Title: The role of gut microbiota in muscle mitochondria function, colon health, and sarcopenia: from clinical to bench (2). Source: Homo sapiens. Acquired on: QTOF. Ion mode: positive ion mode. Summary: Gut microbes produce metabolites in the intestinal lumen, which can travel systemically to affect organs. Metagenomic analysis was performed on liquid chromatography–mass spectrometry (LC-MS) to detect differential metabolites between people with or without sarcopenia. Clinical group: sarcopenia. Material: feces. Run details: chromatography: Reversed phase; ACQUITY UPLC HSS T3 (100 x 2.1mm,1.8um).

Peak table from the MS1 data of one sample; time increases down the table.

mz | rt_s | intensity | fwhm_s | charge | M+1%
141.090 | 133 | 6.2e2 | 5 | - | -
289.939 | 133 | 5.7e2 | 98 | - | -
197.079 | 133 | 5.1e2 | 11 | - | -
199.096 | 133 | 4.8e2 | 12 | - | -
243.134 | 133 | 4.5e2 | 3 | - | -
262.981 | 133 | 4.4e2 | 9 | - | -
264.134 | 133 | 3.4e2 | 2 | - | -
83.050 | 133 | 3.4e2 | 3 | - | -
118.086 | 133 | 3.3e2 | 4 | - | -
61.526 | 133 | 3.2e2 | 3 | - | -
225.073 | 133 | 2.9e2 | 2 | - | -
84.081 | 133 | 1.3e3 | 15 | - | -
194.039 | 133 | 9.4e2 | 4 | - | -
322.201 | 133 | 6.4e2 | 2 | - | -
169.086 | 133 | 5.4e2 | 12 | - | -
151.075 | 133 | 5.1e2 | 10 | - | -
276.132 | 134 | 9.6e2 | 3 | - | -
195.112 | 134 | 9.4e2 | 2 | - | -
177.948 | 134 | 7.0e2 | 62 | - | -
288.191 | 134 | 6.9e2 | 3 | - | -
307.168 | 134 | 5.4e2 | 3 | - | -
295.164 | 134 | 4.7e2 | 3 | - | -
209.079 | 134 | 3.8e2 | 7 | - | -
200.022 | 134 | 3.8e2 | 31 | - | -
114.092 | 134 | 9.9e2 | 8 | - | -
229.154 | 134 | 7.7e2 | 18 | - | -
245.089 | 134 | 5.6e2 | 2 | - | -
237.123 | 134 | 5.4e2 | 3 | - | -
81.033 | 134 | 4.4e2 | 12 | - | -
267.133 | 134 | 4.4e2 | 2 | - | -
183.102 | 134 | 3.9e2 | 10 | - | -
116.070 | 134 | 3.9e2 | 16 | - | -
181.085 | 134 | 3.8e2 | 4 | - | -
111.984 | 134 | 3.4e2 | 4 | - | -
101.008 | 134 | 2.9e2 | 7 | - | -
131.118 | 135 | 1.0e3 | 3 | - | -
188.067 | 135 | 9.5e2 | 3 | - | -
357.286 | 135 | 8.4e2 | 3 | - | -
87.925 | 135 | 2.9e2 | 6 | - | -
207.110 | 135 | 1.1e3 | 3 | - | -
175.028 | 135 | 9.7e2 | 107 | - | -
282.119 | 135 | 9.4e2 | 3 | - | -
143.117 | 135 | 5.4e2 | 2 | - | -
272.232 | 135 | 4.0e2 | 3 | - | -
158.018 | 135 | 2.8e2 | 7 | - | -
190.049 | 136 | 5.8e2 | 3 | - | -
206.044 | 136 | 5.1e2 | 3 | - | -
144.045 | 136 | 3.4e2 | 2 | - | -
246.008 | 136 | 7.7e2 | 3 | - | -
114.502 | 136 | 4.4e2 | 2 | - | -
373.280 | 137 | 1.0e3 | 2 | - | -
285.112 | 137 | 7.8e2 | 3 | - | -
68.994 | 137 | 6.5e2 | 29 | - | -
72.045 | 137 | 4.4e2 | 3 | - | -
103.123 | 137 | 3.0e2 | 2 | - | -
70.992 | 137 | 3.0e2 | 6 | - | -
69.070 | 137 | 6.8e2 | 4 | - | -
169.133 | 137 | 5.8e2 | 3 | - | -
230.175 | 138 | 1.0e3 | 3 | - | -
248.140 | 138 | 6.1e2 | 4 | - | -
272.937 | 138 | 4.0e2 | 22 | - | -
253.128 | 139 | 6.9e2 | 2 | - | -
313.212 | 139 | 5.1e2 | 5 | - | -
181.096 | 139 | 4.9e2 | 2 | - | -
304.177 | 139 | 4.5e2 | 7 | - | -
142.953 | 139 | 3.1e2 | 6 | - | -
192.069 | 139 | 7.3e2 | 3 | - | -
309.999 | 139 | 4.6e2 | 2 | - | -
295.034 | 139 | 4.2e2 | 2 | - | -
214.051 | 139 | 3.6e2 | 2 | - | -
132.048 | 139 | 3.3e2 | 2 | - | -
187.180 | 140 | 1.1e3 | 3 | - | -
174.058 | 140 | 7.6e2 | 3 | - | -
461.213 | 140 | 5.5e2 | 2 | - | -
182.049 | 140 | 4.7e2 | 3 | - | -
183.101 | 140 | 4.2e2 | 6 | - | -
319.128 | 140 | 2.9e2 | 7 | - | -
220.133 | 141 | 9.8e2 | 3 | - | -
218.139 | 141 | 9.5e2 | 3 | - | -
278.149 | 141 | 7.6e2 | 3 | - | -
151.091 | 141 | 4.1e2 | 3 | - | -
239.090 | 141 | 4.0e2 | 2 | - | -
262.981 | 141 | 3.5e2 | 8 | - | -
312.155 | 141 | 1.2e3 | 4 | - | -
191.089 | 141 | 1.2e3 | 4 | - | -
81.070 | 141 | 5.5e2 | 8 | - | -
164.122 | 141 | 5.4e2 | 3 | - | -
94.041 | 141 | 4.9e2 | 24 | - | -
232.111 | 141 | 4.1e2 | 3 | - | -
122.093 | 141 | 2.6e2 | 2 | - | -
251.175 | 142 | 1.2e3 | 4 | - | -
322.201 | 142 | 8.2e2 | 2 | - | -
264.134 | 142 | 4.9e2 | 5 | - | -
141.006 | 142 | 3.6e2 | 26 | - | -
171.982 | 142 | 2.6e2 | 2 | - | -
89.060 | 143 | 7.7e2 | 3 | - | -
146.060 | 143 | 6.5e2 | 3 | - | -
133.086 | 143 | 6.4e2 | 2 | - | -
425.192 | 143 | 4.4e2 | 3 | - | -
159.092 | 143 | 3.7e2 | 2 | - | -
